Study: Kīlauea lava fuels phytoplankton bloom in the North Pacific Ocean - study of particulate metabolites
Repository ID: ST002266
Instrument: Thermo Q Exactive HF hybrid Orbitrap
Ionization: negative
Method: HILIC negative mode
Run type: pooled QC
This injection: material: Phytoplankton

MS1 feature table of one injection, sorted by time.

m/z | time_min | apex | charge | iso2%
161.8933 | 15.64 | 6.9e4 | - | -
148.1123 | 15.64 | 6.0e4 | - | -
76.9968 | 15.64 | 5.9e4 | - | -
87.0076 | 15.64 | 5.5e4 | - | -
61.0269 | 15.67 | 2.1e5 | - | -
129.0911 | 15.67 | 1.0e5 | - | -
89.0232 | 15.67 | 9.2e4 | - | -
138.0187 | 15.67 | 8.5e4 | - | -
256.2365 | 15.67 | 7.2e4 | - | -
60.9570 | 15.71 | 1.7e5 | - | -
214.8324 | 15.71 | 6.7e4 | - | -
214.0804 | 15.74 | 2.6e5 | - | -
97.9583 | 15.74 | 1.5e5 | - | -
164.8948 | 15.77 | 7.7e4 | - | -
132.0557 | 15.78 | 1.6e5 | - | -
61.0099 | 15.78 | 1.1e5 | - | -
60.9670 | 15.78 | 1.1e5 | - | -
120.0553 | 15.78 | 8.4e4 | - | -
98.0236 | 15.80 | 9.5e4 | - | -
207.9531 | 15.81 | 6.9e4 | - | -
272.8836 | 15.81 | 6.7e4 | - | -
227.7000 | 15.83 | 1.1e5 | - | -
228.0699 | 15.83 | 9.5e4 | - | -
155.9995 | 15.84 | 1.9e5 | - | -
61.0360 | 15.84 | 1.7e5 | - | -
107.9331 | 15.87 | 1.1e5 | - | -
254.9186 | 15.87 | 8.7e4 | - | -
96.9763 | 15.87 | 8.3e4 | - | -
161.9793 | 15.87 | 8.2e4 | - | -
242.8731 | 15.89 | 2.5e5 | - | -
212.8725 | 15.89 | 6.7e4 | - | -
156.8941 | 15.90 | 1.5e5 | - | -
164.8947 | 15.90 | 1.3e5 | - | -
60.9744 | 15.90 | 9.3e4 | - | -
239.8712 | 15.92 | 2.4e5 | - | -
160.8919 | 15.92 | 1.7e5 | - | -
159.8931 | 15.94 | 1.6e5 | - | -
60.9790 | 15.94 | 1.0e5 | - | -
82.9529 | 15.94 | 8.1e4 | - | -
162.8927 | 15.95 | 2.6e5 | - | -
158.8924 | 15.95 | 1.1e5 | - | -
236.8704 | 15.97 | 2.8e5 | - | -
171.1383 | 15.97 | 1.2e5 | - | -
161.8933 | 15.97 | 1.1e5 | - | -
222.9299 | 15.98 | 8.3e4 | - | -
143.9147 | 16.00 | 1.7e5 | - | -
85.0283 | 16.00 | 6.5e4 | - | -
60.9567 | 16.02 | 2.3e5 | - | -
61.0097 | 16.03 | 1.0e5 | - | -
165.0186 | 16.03 | 9.4e4 | - | -
87.0076 | 16.03 | 6.8e4 | - | -
117.0183 | 16.03 | 6.0e4 | - | -
250.9231 | 16.03 | 5.0e4 | - | -
133.0173 | 16.05 | 7.8e4 | - | -
60.9739 | 16.06 | 1.4e5 | - | -
61.0169 | 16.08 | 1.6e5 | - | -
316.8906 | 16.08 | 1.0e5 | - | -
61.0019 | 16.09 | 2.5e5 | - | -
60.9669 | 16.09 | 1.0e5 | - | -
89.0232 | 16.09 | 7.4e4 | - | -
94.9559 | 16.09 | 6.0e4 | - | -
164.9386 | 16.11 | 8.9e4 | - | -
66.0086 | 16.11 | 8.4e4 | - | -
218.9698 | 16.11 | 7.8e4 | - | -
98.0236 | 16.11 | 7.2e4 | - | -
134.8937 | 16.12 | 1.3e5 | - | -
283.6295 | 16.12 | 8.7e4 | - | -
117.0911 | 16.12 | 6.9e4 | - | -
193.9730 | 16.12 | 6.5e4 | - | -
117.0397 | 16.14 | 2.1e5 | - | -
103.0389 | 16.14 | 6.3e4 | - | -
272.8839 | 16.14 | 6.2e4 | - | -
114.9330 | 16.15 | 2.5e5 | - | -
222.9299 | 16.15 | 9.0e4 | - | -
161.9792 | 16.15 | 7.0e4 | - | -
60.8694 | 16.17 | 2.6e5 | - | -
97.9583 | 16.17 | 6.0e4 | - | -
61.0269 | 16.23 | 2.0e5 | - | -
61.0358 | 16.25 | 1.5e5 | - | -
311.8979 | 16.25 | 7.1e4 | - | -
148.1123 | 16.25 | 5.8e4 | - | -
61.0094 | 16.26 | 9.7e4 | - | -
61.0019 | 16.28 | 2.2e5 | - | -
92.9587 | 16.29 | 1.2e5 | - | -
264.9432 | 16.29 | 8.1e4 | - | -
98.9638 | 16.29 | 6.7e4 | - | -
207.9530 | 16.31 | 1.3e5 | - | -
138.0188 | 16.31 | 7.0e4 | - | -
66.0086 | 16.32 | 1.6e5 | - | -
60.9791 | 16.32 | 1.2e5 | - | -
346.8722 | 16.32 | 9.6e4 | - | -
82.9529 | 16.39 | 8.0e4 | - | -
63.9995 | 16.39 | 7.2e4 | - | -
118.9258 | 16.40 | 1.7e5 | - | -
195.9054 | 16.42 | 1.4e5 | - | -
212.8725 | 16.42 | 5.4e4 | - | -
237.8714 | 16.43 | 6.0e4 | - | -
227.7021 | 16.51 | 1.4e5 | - | -
107.0352 | 16.53 | 2.2e5 | - | -
138.9135 | 16.53 | 5.6e4 | - | -
61.0272 | 16.54 | 2.1e5 | - | -
61.0095 | 16.59 | 1.4e5 | - | -
101.0232 | 16.59 | 8.8e4 | - | -
61.0168 | 16.60 | 1.9e5 | - | -
60.9745 | 16.60 | 1.2e5 | - | -
218.9695 | 16.60 | 9.0e4 | - | -
318.8867 | 16.60 | 5.4e4 | - | -
82.9530 | 16.62 | 8.0e4 | - | -
61.0026 | 16.64 | 2.1e5 | - | -
272.8835 | 16.64 | 7.8e4 | - | -
98.0236 | 16.64 | 7.1e4 | - | -
60.9474 | 16.67 | 1.9e5 | - | -
61.0358 | 16.67 | 1.5e5 | - | -
227.6988 | 16.67 | 1.3e5 | - | -
133.0173 | 16.67 | 1.0e5 | - | -
212.0173 | 16.71 | 4.6e4 | - | -
310.8983 | 16.73 | 7.1e4 | - | -
192.9719 | 16.74 | 2.7e5 | - | -
92.0494 | 16.76 | 1.8e5 | - | -
172.9761 | 16.76 | 6.3e4 | - | -
228.0700 | 16.78 | 1.3e5 | - | -
61.0031 | 16.78 | 1.2e5 | - | -
60.9739 | 16.78 | 1.2e5 | - | -
61.0170 | 16.79 | 1.8e5 | - | -
319.8863 | 16.79 | 5.5e4 | - | -
214.0803 | 16.82 | 2.8e5 | - | -
96.9763 | 16.82 | 8.9e4 | - | -
165.0186 | 16.82 | 6.1e4 | - | -
250.9221 | 16.84 | 9.1e4 | - | -
101.0233 | 16.85 | 9.3e4 | - | -
85.0283 | 16.85 | 6.1e4 | - | -
138.0187 | 16.87 | 8.4e4 | - | -
227.7011 | 16.90 | 1.3e5 | - | -
66.0086 | 16.90 | 8.4e4 | - | -
312.8978 | 16.90 | 7.4e4 | - | -
193.9728 | 16.90 | 7.2e4 | - | -
98.9547 | 16.91 | 3.0e5 | - | -
61.0095 | 16.91 | 9.5e4 | - | -
117.0182 | 16.91 | 7.5e4 | - | -
61.0271 | 16.93 | 2.1e5 | - | -
98.0236 | 16.93 | 9.0e4 | - | -
60.9797 | 16.94 | 1.5e5 | - | -
363.8701 | 16.94 | 6.6e4 | - | -
284.2682 | 16.94 | 4.7e4 | - | -
109.0396 | 16.96 | 2.1e5 | - | -
61.0359 | 16.98 | 1.4e5 | - | -
191.9752 | 16.99 | 2.5e5 | - | -
270.0660 | 16.99 | 1.3e5 | - | -
184.9373 | 16.99 | 1.1e5 | - | -
127.8963 | 17.01 | 1.2e5 | - | -
101.0232 | 17.01 | 1.1e5 | - | -
61.0102 | 17.01 | 1.1e5 | - | -
224.8775 | 17.01 | 7.5e4 | - | -
109.9409 | 17.02 | 9.1e4 | - | -
263.9118 | 17.02 | 6.8e4 | - | -
125.8991 | 17.04 | 2.8e5 | - | -
346.8721 | 17.04 | 2.6e5 | - | -
162.9761 | 17.04 | 1.3e5 | - | -
348.8698 | 17.05 | 2.0e5 | - | -
107.9331 | 17.05 | 1.1e5 | - | -
129.0911 | 17.07 | 6.8e4 | - | -
107.0352 | 17.10 | 1.4e5 | - | -
560.8760 | 17.10 | 1.1e5 | - | -
362.8708 | 17.11 | 8.0e4 | - | -
60.9667 | 17.13 | 1.3e5 | - | -
193.9727 | 17.13 | 9.3e4 | - | -
61.0169 | 17.14 | 2.3e5 | - | -
311.3986 | 17.14 | 7.7e4 | - | -
348.9129 | 17.14 | 5.7e4 | - | -
61.0046 | 17.17 | 1.0e5 | - | -
60.9570 | 17.19 | 1.5e5 | - | -
66.0086 | 17.19 | 1.1e5 | - | -
63.9995 | 17.24 | 8.1e4 | - | -
103.0389 | 17.25 | 7.7e4 | - | -
100.9249 | 17.25 | 6.0e4 | - | -
143.9147 | 17.28 | 1.6e5 | - | -
192.9109 | 17.28 | 7.5e4 | - | -
209.0087 | 17.30 | 1.3e5 | - | -
316.8907 | 17.30 | 9.8e4 | - | -
207.9531 | 17.31 | 1.2e5 | - | -
208.9496 | 17.33 | 1.6e5 | - | -
134.8937 | 17.34 | 1.5e5 | - | -
165.0186 | 17.34 | 8.6e4 | - | -
195.9053 | 17.36 | 1.8e5 | - | -
87.0076 | 17.36 | 5.8e4 | - | -
118.9259 | 17.37 | 2.1e5 | - | -
129.0911 | 17.37 | 1.1e5 | - | -
60.9745 | 17.37 | 1.1e5 | - | -
306.8968 | 17.37 | 6.3e4 | - | -
83.0239 | 17.39 | 2.5e5 | - | -
184.9372 | 17.41 | 7.5e4 | - | -
61.0270 | 17.45 | 1.9e5 | - | -
161.9793 | 17.45 | 7.7e4 | - | -
134.9596 | 17.47 | 1.2e5 | - | -
109.9409 | 17.47 | 8.4e4 | - | -
157.0115 | 17.48 | 7.3e4 | - | -
98.0236 | 17.48 | 6.5e4 | - | -
228.0700 | 17.50 | 8.7e4 | - | -
109.0396 | 17.51 | 2.4e5 | - | -
60.9667 | 17.51 | 1.6e5 | - | -
